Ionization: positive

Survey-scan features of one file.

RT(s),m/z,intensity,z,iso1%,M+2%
1071,163.992,2.3e1,-,-,-
1071,520.723,3.4e1,-,-,-
1071,130.012,2.1e1,-,-,-
1072,130.008,1.6e1,-,-,-
1072,117.936,3.0e1,-,-,-
1072,255.918,2.0e1,-,-,-
1073,353.838,3.7e1,-,-,-
1073,575.674,1.7e1,-,-,-
1073,133.929,3.8e1,-,-,-
1074,294.868,3.1e1,-,-,-
1074,160.961,2.5e1,-,-,-
1074,129.953,2.0e1,-,-,-
1075,420.791,3.4e1,-,-,-
1075,117.960,1.7e1,-,-,-
1076,494.812,3.9e1,-,-,-
1076,117.934,2.7e1,-,-,-
1076,122.969,8.3e0,-,-,-
1077,176.976,1.8e1,-,-,-
1077,100.012,1.1e1,-,-,-
1077,525.720,2.0e1,-,-,-
1077,187.961,2.0e1,-,-,-
1077,361.789,1.6e1,-,-,-
1077,185.993,7.1e0,-,-,-
1078,110.521,4.2e1,-,-,-
1078,199.992,3.2e1,-,-,-
1078,276.898,2.3e1,-,-,-
1078,127.457,1.9e1,-,-,-
1078,291.865,1.5e1,-,-,-
1078,145.985,8.0e0,-,-,-
1078,260.874,3.2e1,-,-,-
1078,466.814,8.1e0,-,-,-
1078,121.967,6.1e0,-,-,-
1079,144.986,2.9e1,-,-,-
1079,109.020,1.6e1,-,-,-
1079,470.818,4.1e0,-,-,-
1079,115.971,3.4e1,-,-,-
1079,305.892,1.6e1,-,-,-
1079,136.461,1.5e1,-,-,-
1079,111.523,1.3e1,-,-,-
1079,134.477,6.1e0,-,-,-
1080,146.977,2.5e1,-,-,-
1080,200.998,1.9e1,-,-,-
1080,479.718,1.2e1,-,-,-
1080,471.811,8.4e0,-,-,-
1080,100.511,2.8e1,-,-,-
1080,525.703,1.6e1,-,-,-
1080,180.997,1.5e1,-,-,-
1080,481.734,1.4e1,-,-,-
1080,334.782,1.2e1,-,-,-
1080,151.949,9.7e0,-,-,-
1080,302.896,9.1e0,-,-,-
1080,712.587,6.1e0,-,-,-
1081,183.984,2.6e1,-,-,-
1081,105.956,8.0e0,-,-,-
1081,256.896,3.9e1,-,-,-
1081,552.653,1.0e1,-,-,-
1082,115.966,3.6e1,-,-,-
1082,138.992,2.3e1,-,-,-
1082,127.966,1.3e1,-,-,-
1082,141.001,1.3e1,-,-,-
1082,376.776,4.1e0,-,-,-
1082,597.648,2.7e1,1,29,-
1082,131.972,2.6e1,-,-,-
1082,117.936,2.5e1,-,-,-
1082,130.015,8.1e0,-,-,-
1083,238.367,1.7e1,-,-,-
1083,148.971,1.4e1,-,-,-
1083,129.957,1.1e1,-,-,-
1083,556.722,6.1e0,-,-,-
1083,480.722,3.2e1,-,-,-
1083,112.022,2.6e1,-,-,-
1083,425.794,8.1e0,-,-,-
1083,550.676,7.1e0,-,-,-
1083,125.469,6.7e0,-,-,-
1083,102.507,6.1e0,-,-,-
1084,185.919,1.2e1,-,-,-
1084,285.894,2.3e1,-,-,-
1084,127.454,1.4e1,-,-,-
1084,153.007,6.1e0,-,-,-
1085,184.981,3.2e1,-,-,-
1085,100.508,1.7e1,-,-,-
1085,244.872,2.7e1,-,-,-
1085,140.957,2.0e1,-,-,-
1086,213.891,1.7e1,-,-,-
1086,109.019,1.3e1,-,-,-
1086,184.990,2.8e1,-,-,-
1086,176.975,1.2e1,-,-,-
1087,276.901,3.4e1,-,-,-
1087,409.793,1.8e1,-,-,-
1087,511.720,6.1e0,-,-,-
1088,183.986,2.2e1,-,-,-
1088,136.468,1.0e1,-,-,-
1088,509.719,2.9e1,-,-,-
1088,127.457,1.0e1,-,-,-
1088,102.014,6.5e0,-,-,-
1089,364.790,1.2e1,-,-,-
1089,436.734,7.1e0,-,-,-
1089,425.777,5.1e0,-,-,-
1090,318.799,3.3e1,-,-,-
1090,126.973,1.5e1,-,-,-
1090,581.647,7.9e0,-,-,-
1091,117.936,1.8e1,-,-,-
1091,509.736,2.5e1,-,-,-
1091,291.864,1.6e1,-,-,-
1091,420.807,8.1e0,-,-,-
1091,143.036,7.3e0,-,-,-
1091,508.731,6.8e0,-,-,-
1091,135.943,6.1e0,-,-,-
1091,243.889,5.1e0,-,-,-
1092,171.993,2.2e1,-,-,-
1092,262.868,1.9e1,-,-,-
1092,100.507,1.8e1,-,-,-
1092,131.978,1.4e1,-,-,-
1092,158.006,1.3e1,-,-,-
1092,512.833,1.6e1,-,-,-
1092,361.805,1.3e1,-,-,-
1092,101.966,6.1e0,-,-,-
1093,125.974,9.1e0,-,-,-
1093,127.967,6.1e0,-,-,-
1093,165.451,5.7e0,-,-,-
1093,140.997,1.3e1,-,-,-
1093,364.797,1.2e1,-,-,-
1093,281.051,3.0e0,-,-,-
1094,111.022,3.4e1,-,-,-
1094,193.928,1.2e1,-,-,-
1094,409.784,1.0e1,-,-,-
1094,234.941,9.3e0,-,-,-
1094,453.787,1.9e1,-,-,-
1094,156.972,1.8e1,-,-,-
1094,153.966,8.4e0,-,-,-
1094,244.400,3.0e0,-,-,-
1094,296.873,3.0e0,-,-,-
1095,142.644,4.1e0,-,-,-
1095,160.966,6.1e0,-,-,-
1095,538.672,3.0e0,-,-,-
1096,117.941,2.1e1,-,-,-
1096,217.866,1.4e1,-,-,-
1096,108.963,1.1e1,-,-,-
1096,187.956,8.1e0,-,-,-
1096,127.463,4.1e0,-,-,-
1096,114.653,3.0e0,-,-,-
1096,591.683,3.0e0,-,-,-
1097,400.791,4.1e0,-,-,-
1097,115.970,2.3e1,-,-,-
1097,304.885,1.9e1,-,-,-
1097,414.745,9.1e0,-,-,-
1098,259.893,2.1e1,-,-,-
1098,334.868,8.1e0,-,-,-
1098,299.897,7.1e0,-,-,-
1098,225.889,3.0e0,-,-,-
1098,263.873,3.2e1,-,-,-
1098,193.924,1.7e1,-,-,-
1098,131.978,1.0e1,-,-,-
1098,131.939,8.5e0,-,-,-
1098,425.811,3.0e0,-,-,-
1099,154.994,2.2e1,-,-,-
1099,303.885,1.8e1,-,-,-
1099,144.988,1.1e1,-,-,-
1099,135.949,1.0e1,-,-,-
1099,107.951,8.1e0,-,-,-
1099,103.962,8.1e0,-,-,-
1100,100.931,1.1e1,-,-,-
1100,408.794,3.2e1,-,-,-
1100,112.962,1.8e1,-,-,-
1100,143.048,4.1e0,-,-,-
1102,287.899,3.4e1,-,-,-
1102,137.968,1.0e1,-,-,-
1102,101.966,6.4e0,-,-,-
1103,118.945,2.4e1,-,-,-
1103,241.889,2.1e1,-,-,-
1103,135.944,1.2e1,-,-,-
1103,130.008,7.1e0,-,-,-
1103,169.975,5.4e0,-,-,-
1104,149.036,4.1e0,-,-,-
1105,363.794,2.4e1,-,-,-
1105,200.967,5.1e0,-,-,-
1105,193.922,1.3e1,-,-,-
1105,126.981,5.1e0,-,-,-
1106,287.892,2.5e1,-,-,-
1107,125.969,8.1e0,-,-,-
1107,130.004,7.1e0,-,-,-
1108,241.884,2.3e1,-,-,-
1108,131.937,9.1e0,-,-,-
1108,124.959,6.1e0,-,-,-
1108,147.946,4.1e0,-,-,-
1109,303.885,1.5e1,-,-,-
1110,131.937,9.1e0,-,-,-
1110,102.012,6.1e0,-,-,-
1111,142.962,4.2e1,-,-,-
1111,154.972,1.6e1,-,-,-
1111,100.936,1.1e1,-,-,-
1111,111.022,7.1e0,-,-,-
1111,131.969,1.0e1,-,-,-
1111,300.908,7.1e0,-,-,-
1111,255.845,3.0e0,-,-,-
1112,156.967,1.2e1,-,-,-
1112,271.893,7.8e0,-,-,-
1112,117.937,2.5e1,-,-,-
1112,101.967,6.1e0,-,-,-
1113,159.973,3.2e1,-,-,-
